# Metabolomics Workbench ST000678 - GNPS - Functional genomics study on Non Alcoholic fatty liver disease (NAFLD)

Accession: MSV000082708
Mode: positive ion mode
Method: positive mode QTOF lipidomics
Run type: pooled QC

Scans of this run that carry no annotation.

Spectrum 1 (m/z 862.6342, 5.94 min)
184.0698:9 264.2686:18 391.3116:5 502.4974:7 504.4980:4 520.5069:90 538.5181:14 538.5364:5 563.4673:5 602.5222:5 677.5469:92 682.5413:5 744.5499:16 745.5289:3 778.5198:3 780.5671:5 802.5378:4 804.5341:6 804.5714:6 804.6373:4 818.5670:3 844.6103:100

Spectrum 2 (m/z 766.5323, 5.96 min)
577.5179:100 625.5082:13 749.5314:9 766.5398:58

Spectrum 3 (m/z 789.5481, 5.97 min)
603.5313:3 604.5341:26 647.5051:7 648.5054:100

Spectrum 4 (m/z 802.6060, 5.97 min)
184.0728:14 744.5508:100

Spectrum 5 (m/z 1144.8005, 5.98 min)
595.4750:4 627.5159:2 627.5518:6 695.4408:5 695.4669:1 719.4453:8 729.5886:4 732.5354:11 732.5711:4 754.5349:33 755.5161:4 755.5441:8 778.5175:7 779.5386:7 779.5832:2 1144.7893:100

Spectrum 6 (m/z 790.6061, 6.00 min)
184.0730:14 369.3502:4 732.5526:100 790.6052:18

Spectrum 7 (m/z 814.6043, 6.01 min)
184.0720:12 629.5440:11 673.5270:4 756.5489:100

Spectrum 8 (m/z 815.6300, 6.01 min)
184.0724:23 630.5490:4 674.5317:7 732.5513:73 756.5366:5 756.5629:5 757.5536:100

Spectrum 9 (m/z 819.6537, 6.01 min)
184.0733:11 732.5533:100 819.6609:3

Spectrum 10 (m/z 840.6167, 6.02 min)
184.0725:11 782.5660:100 840.6191:21

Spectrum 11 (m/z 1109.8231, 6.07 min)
184.0732:13 571.4595:3 695.4562:5 695.4825:6 696.4681:5 705.5839:6 706.5801:5 720.5536:8 721.5560:4 727.5773:3 728.5748:4 732.5520:100 733.5549:49 754.5351:97 755.5374:51 758.5625:3 781.5582:3 982.7013:4 1109.8173:89

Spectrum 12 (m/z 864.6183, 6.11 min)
522.5213:37 540.5342:100 702.5867:4 806.5643:11

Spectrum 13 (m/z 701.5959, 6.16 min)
264.2677:23 265.2719:19 503.4990:12 520.5076:9 521.5117:42 539.5262:6 683.5645:100

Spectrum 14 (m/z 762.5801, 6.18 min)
184.0724:11 185.0759:5 186.0771:5 187.0806:1 577.5176:12 621.5128:1 762.5800:100

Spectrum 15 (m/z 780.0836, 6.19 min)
146.9813:7 184.0728:40 185.0764:3 575.4904:3 575.5098:10 591.5340:4 597.4844:59 721.4772:83 721.5790:3 758.5671:65 759.5738:100 760.5755:47

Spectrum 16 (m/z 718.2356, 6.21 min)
184.0732:100 185.0747:13 538.5175:27 549.4854:7 556.5275:30 576.5157:4 577.5060:22

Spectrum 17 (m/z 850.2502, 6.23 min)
221.0899:2 223.0583:4 266.9973:3 281.0472:7 297.0775:4 341.0117:5 355.0689:31 371.0999:30 429.0839:13 445.1062:3 445.1238:12 503.0947:3 503.1148:3 519.1393:4 593.1716:2 651.5312:10 665.5445:23 665.5745:6 768.5448:3 768.5804:2 815.2216:19 850.2498:100

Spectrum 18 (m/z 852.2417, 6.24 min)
282.0544:4 355.0716:18 356.0642:7 357.0694:11 371.1013:17 372.0980:9 373.0901:6 373.1130:4 429.0949:7 431.0872:6 445.1372:8 447.1244:5 624.4996:13 627.5322:5 653.5520:5 666.5588:6 667.5507:8 764.5242:4 765.5079:14 817.2131:3 817.2429:4 852.2504:100

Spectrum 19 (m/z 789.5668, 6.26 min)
184.0747:5 603.5287:12 604.5388:100 648.5120:6 649.4969:5 649.5236:5 769.5493:3 784.5884:4

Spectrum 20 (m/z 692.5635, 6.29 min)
184.0729:23 549.4871:10 550.4897:15 551.4920:100

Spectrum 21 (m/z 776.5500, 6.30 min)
184.0714:8 591.5322:87 599.5059:4 635.5023:13 709.4849:3 746.5621:19 768.5472:19 769.5536:3 776.5516:100

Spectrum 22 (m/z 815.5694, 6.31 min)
629.5429:11 630.5502:100 674.5208:33

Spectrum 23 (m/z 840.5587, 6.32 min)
184.0707:4 627.5137:2 627.5424:4 653.5569:7 654.5500:10 655.5567:54 699.5037:4 699.5348:18 780.4659:2 782.5690:35 840.5621:100

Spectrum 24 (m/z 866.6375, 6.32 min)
184.0728:10 808.5801:100 866.6308:25

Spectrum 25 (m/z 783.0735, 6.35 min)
124.9990:3 184.0723:100 185.0754:5 758.5676:6 759.5623:4 780.5540:6

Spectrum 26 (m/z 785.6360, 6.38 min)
86.0980:3 125.0002:9 184.0730:100 185.0756:43 783.0819:16

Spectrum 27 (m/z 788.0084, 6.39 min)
125.0018:4 184.0730:100 185.0765:44 186.0769:25 602.5286:3 603.5347:14 773.5901:5 785.5864:15

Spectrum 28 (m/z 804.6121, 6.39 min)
184.0734:16 649.5187:8 746.5671:100 804.6094:64

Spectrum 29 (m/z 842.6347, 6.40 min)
184.0731:10 784.5854:100 842.6378:23

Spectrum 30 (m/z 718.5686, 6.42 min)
184.0734:17 575.5020:10 576.5046:14 577.5092:100

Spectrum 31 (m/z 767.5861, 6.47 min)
339.2898:13 340.2935:12 625.5186:22 626.5209:100

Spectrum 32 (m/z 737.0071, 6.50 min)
124.9999:5 184.0733:100 185.0762:32 186.0778:15

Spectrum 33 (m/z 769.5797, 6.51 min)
184.0721:3 340.2924:5 341.2952:3 579.5355:6 580.5374:60 626.5201:22 627.5233:20 628.5273:100 752.5525:5

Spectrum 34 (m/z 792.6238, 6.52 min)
184.0729:16 607.5562:12 651.5325:100 734.5681:74

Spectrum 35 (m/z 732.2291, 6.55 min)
184.0726:100 185.0756:6 590.5253:13 591.5248:44

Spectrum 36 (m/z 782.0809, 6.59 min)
184.0717:60 185.0796:7 577.5175:8 599.4987:31 723.4900:28 723.5219:7 760.5859:71 761.5889:100 762.5814:58

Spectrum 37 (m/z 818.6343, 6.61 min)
184.0730:11 760.5830:100 818.6345:23

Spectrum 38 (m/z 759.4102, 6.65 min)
184.0722:100 185.0764:12 757.1401:4

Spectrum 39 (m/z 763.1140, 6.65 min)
124.9995:4 184.0727:100 185.0756:33 186.0770:17

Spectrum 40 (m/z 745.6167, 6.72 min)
184.0737:25 315.2820:3 602.5207:15 602.5918:4 603.5155:13 604.5278:93 745.6118:100

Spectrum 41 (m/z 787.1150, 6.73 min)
86.0981:4 125.0001:9 184.0729:100 185.0752:12 522.3550:3 784.0854:4 785.0890:3

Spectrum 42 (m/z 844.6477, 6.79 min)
184.0722:11 786.6001:100 844.6477:21

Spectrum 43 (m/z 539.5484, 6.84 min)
252.2688:5 253.2713:4 264.2686:44 265.2719:48 282.2786:6 283.2825:7 491.4997:4 503.5016:14 521.5115:100

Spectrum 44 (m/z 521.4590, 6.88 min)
82.0652:1 83.0866:1 95.0865:1 123.1159:1 236.2326:1 237.2437:1 253.2669:1 255.2458:1 264.2672:15 265.2707:16 282.2782:3 283.2842:2 491.5020:2 503.4962:4 519.7908:1 521.4562:100

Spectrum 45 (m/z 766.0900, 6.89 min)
120.9650:4 164.0102:12 184.0719:3 265.2560:6 339.2908:9 459.2547:4 603.5313:55 625.5157:100 627.5408:9 723.4797:30 723.5065:18 744.5797:6

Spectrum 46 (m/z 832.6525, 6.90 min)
184.0735:11 604.5381:7 745.5554:5 774.6005:100 832.6531:33

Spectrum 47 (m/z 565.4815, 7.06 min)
135.1155:4 219.2050:5 237.2271:6 262.2555:15 263.2512:6 264.2701:10 283.2288:4 285.2338:4 285.2538:4 311.2567:100 339.2877:53 473.4395:3 492.4084:4 517.5283:4 529.5125:15 547.4647:86 547.4979:13 547.5284:51 548.4423:4 565.4898:87

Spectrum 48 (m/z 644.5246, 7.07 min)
95.0829:2 109.1040:2 169.1052:3 175.1471:2 227.1733:3 283.2466:4 293.2298:4 297.2414:2 299.2582:69 311.2418:5 311.2644:4 349.2660:2 385.2770:17 609.4783:17 626.5685:3 627.4901:21 644.5176:100

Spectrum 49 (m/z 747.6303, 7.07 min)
184.0739:37 185.0762:3 591.5304:3 592.5450:3 604.5405:19 605.5427:16 606.5430:100

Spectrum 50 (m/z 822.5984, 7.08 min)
184.0728:6 639.5287:3 653.5642:2 679.5607:2 680.5591:3 681.5688:36 763.5215:3 763.6014:8 764.6050:60 822.5988:100

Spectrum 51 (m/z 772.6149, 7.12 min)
184.0738:9 629.5486:10 630.5536:15 631.5575:100

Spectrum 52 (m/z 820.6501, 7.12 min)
184.0736:4 393.3365:8 679.5662:100 762.6011:30

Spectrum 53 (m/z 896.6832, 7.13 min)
184.0731:10 813.6222:27 838.6257:100 896.6777:29

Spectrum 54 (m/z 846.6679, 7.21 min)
184.0734:10 705.5820:4 788.6160:100 846.6650:25

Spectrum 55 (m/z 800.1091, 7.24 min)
184.0726:60 185.0747:3 313.2739:3 339.2899:69 603.5351:68 605.5477:4 606.5554:3 621.5453:23 627.5272:10 628.5386:6 658.5755:13 659.5692:4 751.4986:4 751.5283:8 752.5282:9 788.6171:100 789.6205:91 800.1083:29

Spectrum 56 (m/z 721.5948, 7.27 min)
579.5340:11 580.5364:100

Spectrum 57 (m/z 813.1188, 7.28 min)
124.9998:3 184.0732:100 185.0767:11 810.5948:4 811.6027:4

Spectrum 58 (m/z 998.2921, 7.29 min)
221.0839:1 223.0627:1 266.9983:2 281.0511:5 297.0834:1 341.0183:6 355.0699:15 371.1011:16 415.0335:1 429.0889:11 445.1212:10 503.1098:5 519.1400:3 667.1830:1 720.5449:1 770.5734:1 815.6678:1 947.2185:1 963.2579:10 995.0765:1 998.2826:100

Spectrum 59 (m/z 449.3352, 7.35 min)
59.0619:67 368.3376:3 419.3063:5 449.3377:100

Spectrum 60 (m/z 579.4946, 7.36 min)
297.2378:8 299.2639:4 301.1401:100 311.2627:17 325.2747:24 339.2948:19 469.4364:4 543.5350:5 561.4778:34 561.4987:13 561.5449:18 561.5754:6 579.4933:25

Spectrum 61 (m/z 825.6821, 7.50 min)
184.0725:22 642.5532:1 682.5811:2 683.5868:2 684.5907:14 766.5371:2 807.6608:1 825.6741:100

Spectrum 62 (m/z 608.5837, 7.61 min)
161.1338:4 309.2420:17 311.2658:6 313.2746:7 327.0899:8 328.0817:4 337.2821:3 339.2899:87 341.3076:9 383.1388:15 384.1487:9 439.2012:17 440.2100:30 495.2680:32 496.2694:97 551.3374:8 552.3305:100 573.4908:64 590.5871:3 591.5041:9

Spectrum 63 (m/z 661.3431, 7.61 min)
203.1795:9 204.1825:4 269.2266:12 270.2301:11 287.2374:19 288.2402:17 337.2751:8 338.2781:8 339.2901:100 340.2943:98 361.2744:22 362.2780:24 626.5231:43 644.5345:74
